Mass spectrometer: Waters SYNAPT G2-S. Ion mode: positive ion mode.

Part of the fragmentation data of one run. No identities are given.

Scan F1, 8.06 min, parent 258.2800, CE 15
[258.276:999]
[254.763:128]
[253.788:133]
[247.188:142]
[240.268:190]
[219.049:133]
[217.063:147]
[215.086:194]
[175.104:242]
[171.188:152]
[161.117:118]
[160.048:127]
[132.056:152]
[128.943:128]
[125.972:152]
[124.897:152]
[115.053:156]
[100.033:109]

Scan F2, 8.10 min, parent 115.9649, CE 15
[104.592:999]

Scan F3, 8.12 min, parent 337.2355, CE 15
[337.233:999]
[328.258:252]
[315.350:217]
[315.014:199]
[304.254:217]
[264.166:252]
[253.828:492]
[253.734:193]
[247.028:193]
[244.119:322]
[212.021:340]
[204.167:217]
[186.210:193]
[149.181:187]
[146.112:263]
[128.062:293]
[108.966:205]
[106.082:386]

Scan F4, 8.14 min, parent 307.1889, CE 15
[302.340:755]
[268.105:390]
[234.091:853]
[232.881:999]
[211.880:414]
[199.032:536]
[196.090:585]
[192.982:414]
[168.204:435]
[141.056:536]
[136.993:366]
[135.980:366]
[125.024:341]
[122.954:682]
[122.060:341]
[117.067:341]

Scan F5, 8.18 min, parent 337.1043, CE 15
[335.012:434]
[327.914:782]
[325.366:449]
[281.227:521]
[280.071:680]
[266.185:767]
[255.818:463]
[253.032:637]
[251.734:622]
[248.037:709]
[240.920:463]
[235.141:637]
[208.223:999]
[200.880:463]
[168.086:463]
[158.163:898]
[149.100:594]
[119.088:702]

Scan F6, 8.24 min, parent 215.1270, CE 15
[198.084:794]
[176.120:999]
[131.084:487]

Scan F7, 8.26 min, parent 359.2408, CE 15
[359.241:999]
[344.230:8]
[340.898:8]
[333.190:11]
[332.098:7]
[325.256:7]
[300.727:8]
[292.361:8]
[278.839:6]
[272.334:7]
[251.272:6]
[248.995:11]
[207.166:6]
[201.207:11]
[201.161:7]
[184.075:6]
[154.123:7]
[119.865:9]

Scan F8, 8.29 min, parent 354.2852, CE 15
[314.332:320]
[296.292:266]
[271.849:413]
[254.872:240]
[226.871:346]
[215.097:200]
[191.108:466]
[186.144:293]
[162.002:226]
[158.889:280]
[143.087:346]
[138.878:317]
[136.880:293]
[123.086:293]
[121.882:253]
[115.061:999]
[105.073:253]

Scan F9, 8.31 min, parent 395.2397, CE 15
[395.243:999]
[395.236:471]
[382.380:641]
[355.349:343]
[351.790:334]
[343.359:388]
[317.894:533]
[251.055:298]
[244.299:478]
[229.239:533]
[220.175:307]
[199.224:370]
[185.781:415]
[155.900:289]
[150.957:289]
[149.884:334]
[125.150:307]
[113.912:289]

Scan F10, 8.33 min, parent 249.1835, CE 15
[243.890:292]
[230.075:292]
[226.108:261]
[194.099:261]
[191.002:261]
[187.970:292]
[184.890:230]
[180.963:599]
[167.864:323]
[149.906:230]
[149.022:257]
[146.110:461]
[142.858:246]
[133.067:446]
[127.086:999]
[119.973:261]
[118.079:661]

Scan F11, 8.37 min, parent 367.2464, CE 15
[324.358:491]
[321.853:263]
[309.169:298]
[271.190:333]
[269.988:315]
[265.176:263]
[214.133:561]
[197.136:999]
[168.068:648]
[163.034:368]
[135.107:701]
[124.092:666]

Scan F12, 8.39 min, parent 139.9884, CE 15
[124.922:999]
[120.895:803]
[118.952:490]
[117.073:294]
[115.054:548]
[104.852:387]
[104.132:490]
[103.918:370]

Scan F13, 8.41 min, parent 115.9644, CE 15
[104.063:999]

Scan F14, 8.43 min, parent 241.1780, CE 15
[225.057:454]
[214.136:787]
[202.205:575]
[201.124:908]
[199.073:575]
[197.108:999]
[194.093:515]
[175.110:726]
[173.093:605]
[154.064:938]
[148.912:515]
[143.087:877]
[123.114:424]
[116.911:848]

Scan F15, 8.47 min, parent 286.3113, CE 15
[286.312:390]
[248.947:491]
[235.125:254]
[213.791:542]
[200.947:254]
[194.867:356]
[176.130:610]
[148.111:305]
[144.994:472]
[143.883:280]
[140.958:254]
[137.894:830]
[117.072:743]
[117.060:999]
[116.948:288]

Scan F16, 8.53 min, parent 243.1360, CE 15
[232.294:333]
[231.751:285]
[197.938:369]
[195.251:285]
[185.010:274]
[176.112:283]
[176.062:313]
[175.839:345]
[161.116:285]
[160.161:250]
[160.106:500]
[159.032:380]
[155.938:274]
[154.096:333]
[148.155:274]
[135.131:427]
[130.901:999]
[107.862:380]

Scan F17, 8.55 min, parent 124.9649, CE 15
[124.991:999]

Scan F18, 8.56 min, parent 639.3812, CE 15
[639.376:999]
[632.113:379]
[620.021:586]
[595.166:568]
[561.826:465]
[551.822:586]
[526.105:465]
[488.691:327]
[405.678:740]
[305.164:586]
[299.220:431]
[297.157:327]
[285.246:344]
[240.944:517]
[219.928:327]
[201.026:342]
[158.966:395]
[144.075:635]

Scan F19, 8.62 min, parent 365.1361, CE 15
[347.295:490]
[324.877:547]
[324.327:999]
[214.135:302]
[180.172:563]
[168.102:339]
[159.116:264]

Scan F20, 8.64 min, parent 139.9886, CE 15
[135.113:197]
[126.869:223]
[123.093:250]
[122.939:473]
[121.985:210]
[121.873:329]
[113.093:276]
[110.093:276]
[108.857:197]
[106.112:197]
[104.100:460]
[102.885:366]
[100.959:999]

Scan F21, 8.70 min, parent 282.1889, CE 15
[250.972:999]
[240.172:227]
[213.127:272]
[211.103:318]
[199.860:242]
[183.108:212]
[182.096:363]
[174.858:272]
[171.096:379]
[165.111:394]
[164.107:333]
[163.150:257]
[137.061:242]
[134.099:394]
[121.097:318]

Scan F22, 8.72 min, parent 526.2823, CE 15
[526.279:487]
[511.361:102]
[509.285:106]
[484.963:102]
[484.193:104]
[464.326:94]
[460.402:122]
[429.974:98]
[422.508:126]
[400.806:81]
[389.144:83]
[353.276:145]
[279.011:124]
[242.010:83]
[208.985:116]
[208.888:999]
[194.022:94]
[172.163:79]

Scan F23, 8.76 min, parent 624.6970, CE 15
[624.706:605]
[624.689:999]
[607.373:96]
[599.356:140]
[583.308:79]
[581.675:79]
[555.583:89]
[539.786:122]
[538.782:89]
[529.786:76]
[529.297:76]
[507.774:107]
[472.492:71]
[465.235:76]
[464.271:79]
[460.194:84]
[315.183:101]
[243.121:84]

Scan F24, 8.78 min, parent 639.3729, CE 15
[639.374:999]
[636.713:31]
[632.802:16]
[610.643:20]
[609.324:18]
[597.665:33]
[583.842:17]
[572.329:31]
[558.154:19]
[419.952:17]
[393.046:16]
[350.110:17]
[298.284:21]
[283.986:22]
[277.153:28]
[194.120:20]
[177.183:17]
[115.137:17]

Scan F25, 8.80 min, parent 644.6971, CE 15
[644.688:41]
[630.695:17]
[625.705:14]
[625.368:26]
[625.030:96]
[624.702:52]
[624.692:41]
[624.557:18]
[623.349:14]
[581.004:16]
[528.014:14]
[509.555:25]
[431.245:14]
[356.693:14]
[336.126:102]
[335.127:999]
[316.952:13]
[258.813:15]

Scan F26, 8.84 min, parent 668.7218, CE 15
[668.722:535]
[651.266:310]
[624.699:296]
[609.346:338]
[603.324:732]
[595.341:366]
[580.659:408]
[575.930:690]
[544.101:633]
[510.701:324]
[501.224:324]
[493.864:493]
[446.327:310]
[331.169:464]
[259.112:310]
[214.118:493]
[149.097:320]
[139.034:999]

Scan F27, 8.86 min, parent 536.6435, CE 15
[536.645:999]
[529.809:14]
[528.940:14]
[525.878:13]
[521.963:13]
[515.997:14]
[438.737:14]
[432.213:13]
[431.072:13]
[383.461:12]
[360.947:15]
[347.413:15]
[339.916:14]
[295.894:14]
[238.812:19]
[223.274:23]
[202.866:18]
[142.131:17]

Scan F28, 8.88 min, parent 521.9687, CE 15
[521.970:999]
[521.962:328]
[519.209:17]
[493.958:24]
[486.903:49]
[446.420:16]
[446.199:17]
[435.266:30]
[422.890:22]
[405.212:17]
[399.714:21]
[339.672:23]
[317.163:32]
[291.232:17]
[184.075:22]
[171.122:15]
[126.063:16]
[104.109:15]

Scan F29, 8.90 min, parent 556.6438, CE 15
[549.191:468]
[537.308:496]
[536.640:999]
[534.951:298]
[522.310:312]
[517.765:163]
[507.270:177]
[464.263:163]
[453.174:255]
[443.520:170]
[435.221:198]
[373.238:163]
[353.798:177]
[343.792:255]
[321.008:198]
[311.301:256]
[247.209:262]
[102.069:326]

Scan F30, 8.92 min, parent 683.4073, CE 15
[683.408:999]
[676.387:5]
[667.203:5]
[640.860:5]
[640.348:14]
[551.798:6]
[551.306:8]
[507.279:7]
[493.764:6]
[422.884:6]
[273.129:5]

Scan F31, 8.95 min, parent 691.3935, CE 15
[691.393:999]
[659.889:53]
[653.341:90]
[649.360:53]
[630.228:61]
[619.879:53]
[618.366:86]
[614.325:55]
[595.292:63]
[539.284:53]
[516.310:84]
[387.212:67]
[372.148:51]
[331.177:61]
[328.226:53]
[305.161:69]
[287.145:59]
[116.050:76]

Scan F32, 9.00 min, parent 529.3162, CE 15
[529.316:999]
[507.144:17]
[486.767:12]
[475.138:12]
[473.957:18]
[471.940:15]
[464.261:13]
[435.412:12]
[424.301:15]
[421.804:12]
[390.727:27]
[375.200:15]
[348.161:13]
[308.282:15]
[287.223:12]
[259.302:13]
[208.808:17]
[132.155:12]

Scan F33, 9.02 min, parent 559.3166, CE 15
[559.313:999]
[529.320:276]
[523.921:162]
[495.263:132]
[442.018:115]
[370.027:179]
[298.199:140]
[295.185:149]
[275.105:145]
[269.253:128]
[266.830:119]
[265.141:132]
[239.998:238]
[237.045:136]
[203.067:115]
[182.950:170]
[145.026:196]
[134.978:140]

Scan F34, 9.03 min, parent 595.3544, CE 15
[595.356:999]
[579.726:26]
[569.551:21]
[561.940:21]
[554.032:36]
[547.823:22]
[538.509:28]
[529.371:30]
[526.183:41]
[469.248:34]
[460.766:31]
[428.037:18]
[426.727:25]
[373.123:18]
[370.777:22]
[364.141:20]
[352.159:28]
[172.086:21]

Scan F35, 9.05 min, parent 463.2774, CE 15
[463.278:999]
[457.937:35]
[456.458:45]
[447.299:39]
[441.316:34]
[437.709:37]
[408.819:32]
[391.935:61]
[387.740:39]
[370.019:34]
[311.229:39]
[299.017:52]
[271.893:46]
[233.148:32]
[230.111:33]
[181.950:42]
[133.088:43]
[108.063:50]

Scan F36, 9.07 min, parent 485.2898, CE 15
[485.293:999]
[479.252:91]
[456.297:148]
[445.430:103]
[441.346:133]
[431.245:94]
[424.391:78]
[389.219:85]
[378.085:81]
[372.025:124]
[331.135:75]
[303.142:87]
[287.149:133]
[271.152:112]
[249.086:94]
[185.888:72]
[178.905:72]
[149.132:91]

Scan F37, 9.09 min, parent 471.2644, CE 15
[428.331:588]
[413.335:529]
[408.209:676]
[387.150:470]
[360.787:529]
[356.182:999]
[351.096:529]
[345.242:558]
[305.160:558]
[292.081:911]
[252.851:646]
[250.111:470]
[243.123:881]
[222.955:500]
[216.016:529]
[209.885:646]
[165.041:970]
[164.116:881]

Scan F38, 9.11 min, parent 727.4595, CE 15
[727.460:999]
[721.746:9]
[659.548:6]
[641.356:16]
[641.343:10]
[419.224:5]

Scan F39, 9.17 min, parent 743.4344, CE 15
[743.436:999]
[704.296:42]
[640.605:39]
[577.234:45]
[527.598:41]
[496.666:32]
[495.165:38]
[438.710:33]
[375.250:39]
[336.836:33]
[296.817:67]
[280.871:36]
[268.850:32]
[241.229:32]
[234.895:38]
[227.202:44]
[202.859:48]
[184.888:57]

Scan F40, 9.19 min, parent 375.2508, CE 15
[375.250:999]
[368.236:29]
[360.918:31]
[348.857:35]
[346.971:22]
[336.151:25]
[330.669:26]
[302.195:34]
[281.173:27]
[249.116:32]
[248.882:27]
[246.904:27]
[226.259:25]
[205.826:35]
[204.121:31]
[188.002:25]
[179.229:29]
[174.112:56]

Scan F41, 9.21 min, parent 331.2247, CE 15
[319.259:563]
[314.087:384]
[294.212:717]
[291.226:384]
[286.183:410]
[248.122:435]
[214.844:922]
[213.245:461]
[208.070:563]
[205.181:509]
[200.042:692]
[191.895:692]
[164.934:384]
[120.962:384]
[119.087:435]
[117.073:999]

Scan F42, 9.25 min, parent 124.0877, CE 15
[124.088:560]
[117.948:463]
[117.112:390]
[113.840:366]
[108.095:999]
[105.019:366]
[104.033:366]

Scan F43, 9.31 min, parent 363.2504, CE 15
[323.264:634]
[259.154:536]
[219.138:536]
[184.892:439]
[184.048:756]
[170.944:463]
[148.039:999]

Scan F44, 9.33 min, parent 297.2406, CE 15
[297.240:999]
[294.117:288]
[281.261:246]
[268.907:295]
[251.891:337]
[239.014:246]
[230.108:232]
[217.797:330]
[201.227:281]
[189.042:218]
[187.103:253]
[185.876:232]
[149.977:309]
[127.111:239]
[115.918:269]
[115.911:304]
[108.937:372]
[106.859:379]

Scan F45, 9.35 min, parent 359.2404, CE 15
[359.239:999]
[356.360:72]
[356.246:60]
[347.052:45]
[343.333:45]
[331.131:66]
[320.174:51]
[317.250:128]
[294.090:42]
[276.793:113]
[260.025:81]
[243.039:60]
[234.997:54]
[229.097:60]
[173.134:92]
[135.118:77]
[103.054:110]

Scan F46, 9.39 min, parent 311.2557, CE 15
[311.255:704]
[298.313:428]
[274.113:343]
[261.306:390]
[253.276:400]
[252.849:314]
[212.980:343]
[197.961:314]
[186.077:314]
[180.142:314]
[179.850:409]
[174.067:352]
[170.999:390]
[161.196:314]
[136.009:999]
[128.063:314]
[127.098:324]
[110.031:324]

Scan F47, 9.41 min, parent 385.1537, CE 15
[381.761:577]
[379.791:666]
[370.962:599]
[367.291:466]
[344.126:444]
[341.241:466]
[337.011:533]
[326.314:666]
[325.327:821]
[322.232:955]
[296.797:999]
[254.851:511]
[231.088:622]
[229.041:555]
[223.120:577]
[184.125:574]
[141.908:733]
[109.926:755]

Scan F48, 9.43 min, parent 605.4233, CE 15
[605.427:999]
[528.918:270]
[527.625:395]
[444.896:322]
[340.862:260]
[336.836:332]
[327.100:717]
[297.239:343]
[294.078:374]
[264.961:270]
[216.916:353]
[216.840:644]
[209.116:291]
[200.864:758]
[184.889:488]
[184.079:332]
[176.004:415]
[123.118:363]

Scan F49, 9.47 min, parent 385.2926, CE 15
[385.292:999]
[352.437:30]
[345.226:35]
[343.181:35]
[326.065:37]
[307.897:39]
[283.125:38]
[261.047:32]
[252.042:48]
[248.958:32]
[235.200:30]
[229.862:30]
[220.798:33]
[200.958:30]
[184.895:30]
[183.007:38]
[105.090:84]
[102.115:33]

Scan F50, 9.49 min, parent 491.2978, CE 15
[491.296:999]
[459.992:69]
[434.144:72]
[423.891:58]
[409.840:118]
[406.193:92]
[405.182:63]
[379.177:81]
[336.822:58]
[336.162:72]
[335.006:95]
[244.088:63]
[232.813:89]
[232.095:75]
[230.980:72]
[193.087:75]
[184.892:72]
[175.000:135]

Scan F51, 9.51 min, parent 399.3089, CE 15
[399.307:999]
[394.098:42]
[381.653:35]
[366.342:23]
[361.198:34]
[332.200:19]
[323.212:44]
[296.302:21]
[285.106:17]
[284.267:21]
[283.265:52]
[243.119:26]
[231.176:27]
[214.844:17]
[210.934:26]
[190.800:30]
[182.188:17]
[124.970:16]

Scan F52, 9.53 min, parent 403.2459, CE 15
[403.243:999]
[350.005:105]
[344.057:108]
[340.040:111]
[319.855:152]
[318.079:108]
[314.149:102]
[283.268:137]
[283.262:206]
[281.747:130]
[276.302:152]
[238.925:144]
[235.216:108]
[215.807:113]
[211.223:111]
[197.098:113]
[134.833:116]
[102.853:105]

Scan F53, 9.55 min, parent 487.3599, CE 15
[487.362:999]
[481.982:34]
[470.241:41]
[445.267:42]
[346.994:25]
[341.112:28]
[300.016:22]
[294.164:22]
[282.087:25]
[268.865:20]
[268.857:22]
[262.276:20]
[216.921:19]
[216.838:21]
[191.031:54]
[190.900:31]
[166.179:36]
[119.059:34]

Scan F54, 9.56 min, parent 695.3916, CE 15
[695.387:419]
[637.304:999]
[581.246:703]
[568.815:382]
[537.312:345]
[536.759:345]
[511.417:358]
[490.710:370]
[484.045:432]
[469.724:444]
[394.104:407]
[373.232:542]
[360.183:469]
[329.134:382]
[244.976:407]
[217.074:321]
[149.098:345]
[135.980:419]

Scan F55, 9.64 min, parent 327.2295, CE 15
[313.184:697]
[275.022:471]
[261.094:660]
[253.169:547]
[253.120:339]
[247.101:264]
[242.883:452]
[207.154:377]
[199.878:339]
[198.115:509]
[194.870:434]
[193.873:321]
[187.228:622]
[183.100:999]
[182.075:283]
[171.095:377]
[103.056:434]

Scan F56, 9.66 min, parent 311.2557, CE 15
[311.256:999]
[305.960:270]
[299.205:229]
[297.262:270]
[285.212:236]
[283.170:257]
[265.213:264]
[264.977:222]
[263.300:347]
[253.166:222]
[252.088:236]
[239.169:243]
[231.831:305]
[222.129:326]
[206.891:257]
[151.064:264]
[107.010:333]
[100.912:304]

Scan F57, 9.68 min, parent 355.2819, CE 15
[355.282:999]
[342.218:141]
[341.177:61]
[340.249:37]
[317.142:31]
[309.325:29]
[302.112:72]
[298.946:27]
[295.325:39]
[292.129:49]
[258.271:39]
[252.922:35]
[229.742:41]
[178.920:41]
[162.066:33]
[158.071:135]

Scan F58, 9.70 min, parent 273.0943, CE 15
[273.093:999]
[247.826:512]
[231.085:384]
[228.151:435]
[215.120:487]
[194.099:589]
[191.095:666]
[185.072:743]
[180.084:487]
[175.127:692]
[168.068:461]
[168.024:384]
[159.100:384]
[144.080:589]
[133.074:410]
[115.979:359]
[111.002:589]

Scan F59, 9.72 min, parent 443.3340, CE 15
[443.334:999]
[378.802:10]
[369.299:10]
[354.259:14]
[347.029:10]
[342.267:17]
[340.003:11]
[317.879:15]
[309.794:15]
[285.743:14]
[270.121:12]
[252.924:16]
[247.780:16]
[231.993:12]
[187.185:11]
[163.933:11]
[160.139:9]
[121.899:14]

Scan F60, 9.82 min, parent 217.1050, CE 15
[217.106:580]
[214.120:637]
[201.091:644]
[178.127:741]
[177.137:677]
[174.127:483]
[162.110:644]
[161.109:838]
[160.084:774]
[143.072:676]
[135.082:677]
[134.071:612]
[130.067:677]
[128.064:510]
[120.050:838]
[117.957:999]
[110.086:451]
[100.958:516]

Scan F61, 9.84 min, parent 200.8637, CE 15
[187.092:968]
[173.094:468]
[172.089:558]
[162.106:656]
[159.081:999]
[158.082:468]
[151.054:500]
[148.087:999]
[143.066:874]
[121.065:468]
[119.062:715]

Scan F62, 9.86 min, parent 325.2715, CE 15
[325.270:999]
[320.685:93]
[317.178:100]
[315.857:108]
[312.775:120]
[308.317:71]
[290.868:77]
[286.164:73]
[279.105:66]
[254.931:71]
[242.756:77]
[204.027:71]
[191.886:104]
[186.220:120]
[171.110:73]
[165.844:93]
[148.926:71]
[108.963:62]

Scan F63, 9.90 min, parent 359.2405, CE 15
[359.240:999]
[315.144:48]
[306.071:30]
[296.331:27]
[274.785:29]
[269.055:29]
[237.112:29]
[224.921:57]
[199.915:24]
[186.916:43]
[184.888:26]
[175.058:26]
[165.016:23]
[164.930:40]
[158.028:30]
[145.075:60]
[129.045:32]
[119.009:21]

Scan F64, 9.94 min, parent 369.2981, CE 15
[369.302:999]
[367.196:93]
[365.916:131]
[365.046:84]
[350.148:84]
[345.290:153]
[329.199:81]
[306.971:108]
[295.020:122]
[285.776:76]
[281.313:98]
[276.291:76]
[233.752:91]
[231.080:79]
[206.867:103]
[201.810:76]
[169.799:96]
[131.086:100]

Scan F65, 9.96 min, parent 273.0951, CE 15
[261.159:500]
[240.150:780]
[234.220:718]
[216.079:780]
[204.131:749]
[202.156:718]
[202.125:874]
[184.088:655]
[183.104:718]
[180.082:999]
[176.081:718]
[174.149:593]
[157.848:562]
[157.074:630]
[136.088:593]
[121.086:871]
[121.078:655]
[108.058:687]

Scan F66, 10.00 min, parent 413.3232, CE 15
[413.324:999]
[403.969:15]
[395.257:13]
[393.793:10]
[378.666:17]
[371.763:12]
[363.662:16]
[338.420:11]
[331.080:20]
[309.092:13]
[294.297:11]
[282.829:10]
[264.775:10]
[211.792:11]
[189.912:12]
[179.800:11]
[174.079:10]
[117.969:11]

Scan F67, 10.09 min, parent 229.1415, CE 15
[229.144:445]
[212.072:480]
[198.108:539]
[189.111:400]
[187.052:420]
[186.106:659]
[185.098:460]
[174.128:739]
[174.066:420]
[163.084:418]
[162.100:500]
[160.076:400]
[158.173:579]
[145.080:739]
[144.080:539]
[142.054:440]
[131.071:360]
[102.091:999]

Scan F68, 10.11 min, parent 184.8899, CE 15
[172.098:595]
[170.094:690]
[145.081:738]
[133.064:476]
[128.052:500]
[126.094:476]
[119.062:333]
[101.960:999]

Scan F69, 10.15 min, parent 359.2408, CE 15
[359.240:999]
[344.300:23]
[335.392:50]
[316.206:36]
[302.974:23]
[262.149:33]
[251.108:29]
[242.207:26]
[240.263:30]
[226.021:40]
[184.918:28]
[184.119:21]
[149.024:32]
[111.083:23]

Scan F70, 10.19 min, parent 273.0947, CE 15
[258.226:585]
[257.135:811]
[257.037:660]
[239.112:528]
[221.922:547]
[218.872:886]
[204.169:565]
[197.980:641]
[193.226:999]
[185.088:585]
[181.089:716]
[170.859:679]
[148.083:792]
[141.118:754]
[136.961:829]
[135.943:547]
[131.084:735]
[128.149:735]

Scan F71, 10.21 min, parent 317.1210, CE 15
[317.124:999]
[283.826:92]
[274.272:228]
[234.284:111]
[225.114:130]
[204.136:123]
[195.064:99]
[164.050:86]
[162.129:222]
[162.103:86]
[143.086:92]
[123.081:111]
[112.941:86]

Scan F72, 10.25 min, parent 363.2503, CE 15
[305.203:999]
[292.187:730]
[263.092:845]
[234.990:801]
[184.889:538]
[137.017:960]

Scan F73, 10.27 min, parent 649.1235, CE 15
[649.120:999]
[629.428:324]
[609.611:339]
[516.082:402]
[499.822:437]
[465.728:459]
[458.368:487]
[421.721:585]
[405.701:522]
[403.346:451]
[381.757:614]
[378.829:360]
[349.013:388]
[264.955:804]
[238.173:317]
[236.005:423]
[233.081:494]
[111.060:303]

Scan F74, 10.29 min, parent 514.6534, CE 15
[510.797:924]
[492.215:500]
[471.958:425]
[464.818:549]
[423.453:500]
[419.868:425]
[380.845:375]
[331.141:400]
[309.133:375]
[306.263:475]
[278.158:699]
[267.924:999]
[244.847:475]
[243.046:425]
[242.922:350]
[221.084:375]
[158.961:849]
[109.133:350]
